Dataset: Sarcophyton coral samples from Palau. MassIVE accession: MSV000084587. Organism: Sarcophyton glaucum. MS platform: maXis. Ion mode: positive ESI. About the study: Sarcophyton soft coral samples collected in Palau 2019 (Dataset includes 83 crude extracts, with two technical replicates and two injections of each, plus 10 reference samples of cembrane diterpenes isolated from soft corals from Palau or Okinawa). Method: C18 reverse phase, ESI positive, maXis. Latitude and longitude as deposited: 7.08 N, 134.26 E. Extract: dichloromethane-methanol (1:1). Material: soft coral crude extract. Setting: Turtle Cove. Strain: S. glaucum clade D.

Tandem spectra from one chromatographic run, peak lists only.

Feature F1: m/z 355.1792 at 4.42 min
<m_z>81.040 91.026 107.061 119.059 133.079 135.054 145.038 145.079 149.074 157.079 173.038 173.074 195.100 255.122 325.164 339.183 353.162 355.179</m_z>
<int>2 2 2 2 2 1 1 3 1 2 1 2 1 12 3 2 3 100</int>

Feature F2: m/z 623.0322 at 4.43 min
<m_z>269.923 289.932 331.944 351.951 393.964 413.971 415.966 455.983 457.977 475.990 477.985 540.004 541.006 558.015 623.031</m_z>
<int>3 4 9 5 16 12 10 14 5 18 29 83 8 26 100</int>

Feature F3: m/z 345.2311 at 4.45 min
<m_z>91.026 105.044 107.059 119.059 121.075 131.062 133.077 145.079 147.095 157.080 159.095 169.081 171.098 173.112 185.113 197.114 343.214 345.231</m_z>
<int>7 10 10 13 7 8 12 12 9 13 12 10 11 7 8 7 8 100</int>

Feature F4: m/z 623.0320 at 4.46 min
<m_z>289.932 331.944 351.951 393.963 395.960 413.970 415.966 455.983 457.979 475.990 477.985 478.987 540.004 541.009 558.016 623.032</m_z>
<int>5 9 7 18 4 11 9 14 5 19 30 4 80 8 26 100</int>

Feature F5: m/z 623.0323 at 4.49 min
<m_z>269.924 289.933 311.936 331.943 351.953 373.957 393.964 413.971 415.967 455.984 457.980 475.989 477.986 478.987 540.004 541.007 558.015 623.032</m_z>
<int>4 4 4 9 6 4 15 10 10 16 4 16 31 4 77 9 26 100</int>

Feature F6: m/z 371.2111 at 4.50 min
<m_z>91.026 105.044 121.077 131.062 133.078 143.061 145.079 147.061 149.076 157.080 173.112 183.099 201.111 268.249 338.180 339.184 369.194 371.211</m_z>
<int>3 4 4 3 3 3 3 3 3 3 3 3 3 5 3 2 49 100</int>

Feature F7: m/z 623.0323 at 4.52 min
<m_z>331.945 351.950 373.956 393.963 413.971 415.967 455.983 457.978 475.990 477.985 540.004 541.006 558.016 623.032</m_z>
<int>9 6 4 19 13 10 15 5 17 32 86 9 28 100</int>

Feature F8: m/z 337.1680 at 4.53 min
<m_z>93.042 95.058 105.043 107.059 109.039 119.061 131.062 133.078 143.062 145.078 156.069 157.080 159.095 161.076 161.112 171.096 185.112 337.168</m_z>
<int>18 17 34 22 19 25 25 16 16 29 14 18 25 14 20 17 17 100</int>

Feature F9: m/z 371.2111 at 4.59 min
<m_z>91.025 105.043 119.061 149.074 157.080 299.151 311.189 327.182 337.171 340.255 341.198 342.201 369.195 371.212</m_z>
<int>2 4 2 2 2 3 4 5 2 3 4 2 56 100</int>

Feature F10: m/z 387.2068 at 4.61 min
<m_z>107.059 189.071 219.083 275.112 283.155 287.150 311.186 325.202 327.183 328.187 340.190 341.199 342.204 355.178 369.196 370.203 385.226 387.207</m_z>
<int>5 5 6 10 15 6 6 5 33 6 4 100 21 7 8 10 6 13</int>

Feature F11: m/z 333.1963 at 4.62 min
<m_z>93.042 95.057 105.044 107.059 119.060 121.076 131.062 133.077 143.062 145.079 147.057 147.094 149.074 157.081 159.096 163.054 177.072 185.113</m_z>
<int>76 53 100 93 95 64 71 80 63 100 53 57 66 84 91 76 55 68</int>

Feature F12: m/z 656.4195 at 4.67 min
<m_z>280.252 298.261 325.203 327.222 337.167 339.184 340.188 341.200 342.204 343.214 373.190 385.228</m_z>
<int>36 6 6 3 9 22 5 100 18 5 6 4</int>

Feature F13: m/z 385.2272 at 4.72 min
<m_z>79.024 93.042 105.043 107.059 119.060 121.075 131.063 133.077 135.094 145.078 147.095 159.096 173.112 323.187 325.203 326.209 383.211 385.225</m_z>
<int>13 14 21 61 20 16 12 27 12 13 23 28 13 15 100 17 43 55</int>

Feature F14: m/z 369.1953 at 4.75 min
<m_z>81.040 91.024 95.058 105.043 107.060 119.061 121.077 133.076 135.057 135.093 145.079 149.074 161.075 161.112 171.098 357.170 367.189 369.197</m_z>
<int>5 6 5 10 6 6 7 8 8 5 10 5 8 9 6 8 6 100</int>

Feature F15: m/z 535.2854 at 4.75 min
<m_z>119.059 135.093 177.071 299.190 311.159 329.168 352.252 355.151 373.162 374.164 391.172 392.174 476.279 497.326 515.326 533.276 533.342 535.285</m_z>
<int>3 4 3 3 3 7 4 13 13 3 14 3 4 3 3 4 28 100</int>

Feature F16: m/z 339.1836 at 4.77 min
<m_z>79.026 81.040 91.026 105.044 119.060 121.076 143.063 145.078 147.057 147.094 157.082 161.075 169.079 171.097 173.114 183.096 223.046 339.184</m_z>
<int>1 1 1 2 1 1 1 1 1 2 1 2 1 1 1 1 1 100</int>

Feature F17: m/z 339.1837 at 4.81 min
<m_z>91.026 93.041 105.043 107.059 109.076 119.059 121.077 133.077 135.093 145.078 157.080 159.095 161.076 169.080 170.086 174.119 337.176 339.184</m_z>
<int>1 2 2 1 1 2 1 1 1 1 1 1 1 1 1 1 1 100</int>

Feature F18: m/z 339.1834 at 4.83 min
<m_z>79.024 81.041 91.026 95.058 105.044 135.094 137.074 141.047 143.067 145.076 149.074 169.086 171.094 183.095 190.111 210.123 330.177 339.184</m_z>
<int>1 1 1 1 1 1 1 1 1 1 1 1 1 1 1 1 1 100</int>

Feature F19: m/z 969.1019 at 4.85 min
<m_z>339.184 340.187 357.195 358.199 494.283 494.786 503.290 503.791 652.390 652.891 653.393 653.894 655.398 671.363</m_z>
<int>100 17 18 3 11 7 6 4 54 46 22 8 9 4</int>

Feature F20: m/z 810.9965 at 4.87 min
<m_z>299.189 317.202 336.175 337.183 373.161 391.173 494.284 494.786 495.290 495.791 496.294 503.289 503.791 652.390 652.891 653.394 653.894 671.366</m_z>
<int>20 19 15 22 33 20 58 39 51 26 13 22 16 100 84 40 15 30</int>

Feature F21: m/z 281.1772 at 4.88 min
<m_z>105.043 131.061 133.077 145.079 155.064 157.080 169.081 181.081 183.097 197.114 209.115 211.094 221.116 225.111 239.128 253.182 266.152 281.178</m_z>
<int>49 38 30 48 32 55 44 36 39 40 39 29 35 62 57 40 34 100</int>

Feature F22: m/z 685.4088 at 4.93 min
<m_z>339.184 355.180 369.196 370.199 371.180 371.209 373.192</m_z>
<int>4 9 100 23 5 10 4</int>

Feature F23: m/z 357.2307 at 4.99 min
<m_z>95.058 105.043 119.062 131.060 133.079 135.056 147.058 157.081 159.096 161.076 171.098 173.076 183.099 197.118 243.121 325.203 355.178 357.231</m_z>
<int>7 9 13 7 8 7 7 10 12 6 8 9 9 8 12 9 100 82</int>

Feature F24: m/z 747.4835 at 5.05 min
<m_z>325.204 371.211 372.215 383.211 385.228 386.231 387.208 388.211</m_z>
<int>4 27 6 5 100 24 21 5</int>

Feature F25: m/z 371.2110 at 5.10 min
<m_z>84.999 91.025 105.043 107.058 119.059 142.053 143.064 145.080 151.088 157.080 163.054 183.099 191.086 297.131 311.186 355.179 369.195 371.211</m_z>
<int>1 1 2 2 2 1 2 1 1 1 1 2 1 2 2 2 29 100</int>

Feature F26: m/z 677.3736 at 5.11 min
<m_z>325.203 341.199 342.203 343.213 347.163 347.663 355.176 357.194 358.199 359.206 359.246 365.096 371.208 385.229 515.315 516.319 675.418 677.372</m_z>
<int>4 2 1 2 4 2 2 4 2 2 3 1 2 1 8 3 1 100</int>

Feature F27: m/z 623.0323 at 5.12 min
<m_z>269.923 289.931 331.943 351.950 393.964 413.972 415.967 455.982 457.978 475.989 477.985 540.005 541.007 558.015 623.032</m_z>
<int>4 5 8 6 16 11 11 13 6 18 33 83 9 26 100</int>

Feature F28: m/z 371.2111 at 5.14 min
<m_z>95.058 107.058 119.060 129.043 133.077 155.065 171.097 203.047 311.187 369.195 371.211</m_z>
<int>2 3 2 2 4 2 3 2 3 62 100</int>

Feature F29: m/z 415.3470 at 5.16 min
<m_z>70.034 97.048 113.045 115.061 116.045 133.074 141.043 158.060 361.313 379.323 380.310 381.310 397.335 398.321 415.346</m_z>
<int>25 4 4 100 40 9 5 7 6 10 9 3 7 10 5</int>

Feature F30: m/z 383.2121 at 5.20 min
<m_z>93.041 95.056 119.061 121.077 133.079 135.056 149.075 157.079 159.098 165.071 175.092 183.096 311.152 323.186 325.205 341.200 357.159 383.211</m_z>
<int>18 13 16 19 14 15 19 16 18 14 14 14 13 14 19 21 40 100</int>

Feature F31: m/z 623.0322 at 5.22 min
<m_z>269.923 289.930 331.944 351.952 393.962 395.959 413.971 415.967 455.985 457.979 475.989 477.986 478.985 540.004 541.006 558.014 623.032</m_z>
<int>4 4 8 6 17 4 11 11 16 5 16 28 4 79 8 28 100</int>

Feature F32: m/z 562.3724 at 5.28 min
<m_z>104.080 105.084 132.078 178.088 562.373</m_z>
<int>56 3 22 7 100</int>

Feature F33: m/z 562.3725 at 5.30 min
<m_z>104.080 105.084 132.078 133.081 178.088 562.372</m_z>
<int>66 4 24 3 9 100</int>

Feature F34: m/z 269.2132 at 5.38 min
<m_z>95.057 105.044 109.074 119.060 131.061 133.078 145.079 147.094 157.079 159.095 161.111 171.097 173.112 185.113 187.129 199.130 213.147 269.215</m_z>
<int>36 36 28 56 34 32 56 41 77 70 32 43 56 35 31 58 57 100</int>

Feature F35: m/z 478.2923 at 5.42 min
<m_z>136.050 146.986 150.067 205.126 218.135 219.140 354.268 355.272 366.171 403.245 404.251 405.253 434.235 478.292</m_z>
<int>6 8 5 2 13 3 75 21 3 23 20 5 4 100</int>

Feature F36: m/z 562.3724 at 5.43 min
<m_z>104.080 105.083 132.078 133.080 434.235 562.372</m_z>
<int>57 2 21 2 3 100</int>

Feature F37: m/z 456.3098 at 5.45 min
<m_z>81.040 95.058 107.060 109.075 112.050 123.092 137.109 150.036 168.049 182.133 196.152 208.152 250.202 264.219 265.224 276.219 332.286 333.290</m_z>
<int>11 10 4 6 5 15 4 4 29 4 31 21 6 15 4 9 100 23</int>

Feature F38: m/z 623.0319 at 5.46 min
<m_z>289.931 325.204 331.943 351.951 353.947 393.963 395.960 413.971 415.967 455.982 457.981 475.989 477.984 540.003 541.008 558.015 623.032</m_z>
<int>5 7 8 6 4 15 5 11 9 13 4 15 30 75 9 27 100</int>

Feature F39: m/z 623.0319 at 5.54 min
<m_z>322.195 322.697 323.189 325.204 326.207 331.945 351.951 393.964 413.970 415.968 455.983 457.979 475.990 477.986 540.004 541.009 558.014 623.032</m_z>
<int>13 7 7 100 6 7 5 13 9 9 13 5 15 29 65 7 21 83</int>

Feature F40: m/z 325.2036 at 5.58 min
<m_z>93.041 105.042 107.059 114.980 119.062 121.076 141.000 145.079 159.013 159.095 161.051 171.073 180.079 181.083 189.085 190.088 322.696 325.203</m_z>
<int>3 4 2 2 3 3 5 2 3 3 3 5 16 3 7 3 3 100</int>

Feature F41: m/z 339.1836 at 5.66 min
<m_z>91.024 93.042 95.058 107.059 109.074 119.059 121.075 131.061 133.076 135.092 145.080 147.093 157.079 159.094 180.080 189.083 189.144 339.185</m_z>
<int>27 23 18 47 19 39 20 19 42 21 30 34 24 21 30 28 28 100</int>

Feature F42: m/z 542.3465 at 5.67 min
<m_z>136.050 146.986 150.067 220.151 358.300 359.304 360.311 407.276 408.284 409.287 418.323 419.326 467.301 468.306 482.324 483.327 484.324 542.347</m_z>
<int>7 7 4 3 58 15 4 13 12 3 56 17 11 9 67 18 6 100</int>

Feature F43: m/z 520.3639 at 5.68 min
<m_z>150.036 168.049 336.317 337.320 338.325</m_z>
<int>3 13 100 25 3</int>

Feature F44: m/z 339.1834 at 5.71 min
<m_z>81.041 93.039 105.043 107.060 121.077 131.061 137.074 145.078 147.094 149.076 149.114 155.059 159.097 161.076 171.071 189.084 225.147 339.184</m_z>
<int>6 8 12 9 19 10 6 10 6 9 7 6 9 7 7 9 6 100</int>

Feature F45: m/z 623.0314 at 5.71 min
<m_z>154.988 252.973 289.932 325.204 331.944 351.952 393.965 395.959 413.970 415.966 455.983 457.980 475.990 477.986 540.005 541.007 558.016 623.032</m_z>
<int>4 5 6 9 6 6 14 4 11 9 14 4 17 30 82 9 25 100</int>

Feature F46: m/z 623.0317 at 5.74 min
<m_z>154.989 173.002 234.963 252.974 289.931 325.206 331.945 351.953 393.965 413.971 415.966 455.983 475.989 477.985 540.004 541.009 558.015 623.033</m_z>
<int>18 5 10 16 5 5 9 6 17 10 10 15 19 34 86 10 25 100</int>

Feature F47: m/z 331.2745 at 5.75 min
<m_z>95.057 105.043 107.059 109.074 119.062 121.077 131.063 133.076 143.062 145.079 147.093 149.074 157.080 159.095 161.111 165.070 171.097 312.316</m_z>
<int>78 44 47 51 32 45 33 41 30 53 36 38 31 61 33 57 39 100</int>

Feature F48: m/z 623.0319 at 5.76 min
<m_z>98.957 154.989 173.001 234.962 252.973 331.945 351.953 393.965 413.971 415.967 455.982 475.989 477.986 540.005 541.006 558.016 579.304 623.032</m_z>
<int>9 29 7 14 26 8 6 16 10 9 13 15 27 74 8 21 5 100</int>

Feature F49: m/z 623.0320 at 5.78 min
<m_z>98.957 154.989 173.002 234.961 252.973 289.931 331.945 351.950 393.964 413.971 415.966 455.981 475.990 477.985 540.003 541.005 558.015 623.032</m_z>
<int>7 24 8 12 21 5 9 6 19 10 11 17 18 31 86 10 23 100</int>

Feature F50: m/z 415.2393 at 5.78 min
<m_z>119.060 133.079 147.095 157.079 159.096 161.113 173.080 173.110 183.097 187.128 197.111 296.321 353.199 355.216 356.220 375.173 413.224 415.240</m_z>
<int>6 5 7 5 8 7 5 5 6 7 5 5 9 68 14 5 12 100</int>

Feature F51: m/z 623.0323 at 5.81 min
<m_z>154.989 234.961 252.975 289.931 331.945 351.952 393.964 413.969 415.965 455.983 457.982 475.990 477.986 540.004 541.008 558.017 623.033</m_z>
<int>8 4 7 4 7 5 14 10 10 13 4 16 28 80 8 22 100</int>

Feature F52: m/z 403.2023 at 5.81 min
<m_z>95.058 133.078 157.079 233.061 251.109 283.249 329.162 343.179 347.172 349.192 359.177 371.174 372.177 373.189 387.208 401.220 401.259 403.201</m_z>
<int>6 6 6 10 9 6 27 6 5 13 5 100 17 8 7 8 7 48</int>

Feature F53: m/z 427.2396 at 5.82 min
<m_z>107.059 119.059 121.073 131.063 133.079 137.997 145.080 147.096 151.089 159.098 171.096 307.190 367.182 367.215 368.221 369.232 425.231 427.238</m_z>
<int>13 14 18 13 18 12 14 14 12 15 17 13 45 98 27 24 12 100</int>

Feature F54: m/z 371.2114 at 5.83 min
<m_z>93.044 105.042 117.043 124.996 133.078 135.094 145.079 159.097 173.112 189.086 211.133 269.173 311.188 329.233 330.238 341.164 369.194 371.211</m_z>
<int>4 5 5 35 5 4 9 9 5 4 5 20 4 7 6 4 68 100</int>

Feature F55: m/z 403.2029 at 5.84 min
<m_z>84.999 86.003 95.056 133.080 144.079 145.081 157.080 159.096 197.113 239.224 341.260 342.262 365.316 371.173 400.335 401.221 401.340 403.200</m_z>
<int>100 8 3 3 16 4 6 4 3 3 15 6 4 5 65 4 30 4</int>

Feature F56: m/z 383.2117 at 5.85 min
<m_z>79.024 93.042 95.057 107.059 109.076 131.064 133.077 145.080 157.081 161.112 171.096 185.112 199.128 323.185 325.203 365.311 381.194 383.211</m_z>
<int>9 11 8 15 11 8 12 19 20 8 10 8 9 15 12 9 10 100</int>

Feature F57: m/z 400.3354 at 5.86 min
<m_z>84.999 86.003 107.059 144.079 145.081 239.223 341.259 342.263 400.335</m_z>
<int>100 5 3 14 3 6 20 4 85</int>

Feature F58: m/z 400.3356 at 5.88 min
<m_z>84.999 86.002 144.079 239.222 341.258 342.263 400.336</m_z>
<int>100 5 13 5 14 3 64</int>

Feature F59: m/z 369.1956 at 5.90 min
<m_z>93.043 95.057 105.043 109.076 121.074 131.065 139.087 142.979 145.079 151.090 157.077 159.097 161.110 173.110 183.097 203.124 359.183 369.195</m_z>
<int>6 5 4 5 5 4 5 4 8 4 4 8 5 5 8 4 4 100</int>

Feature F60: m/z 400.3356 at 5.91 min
<m_z>84.999 86.002 95.058 109.075 143.065 144.080 145.081 171.098 239.220 339.179 341.262 398.265 400.335</m_z>
<int>100 3 3 6 3 13 5 3 10 3 15 5 68</int>
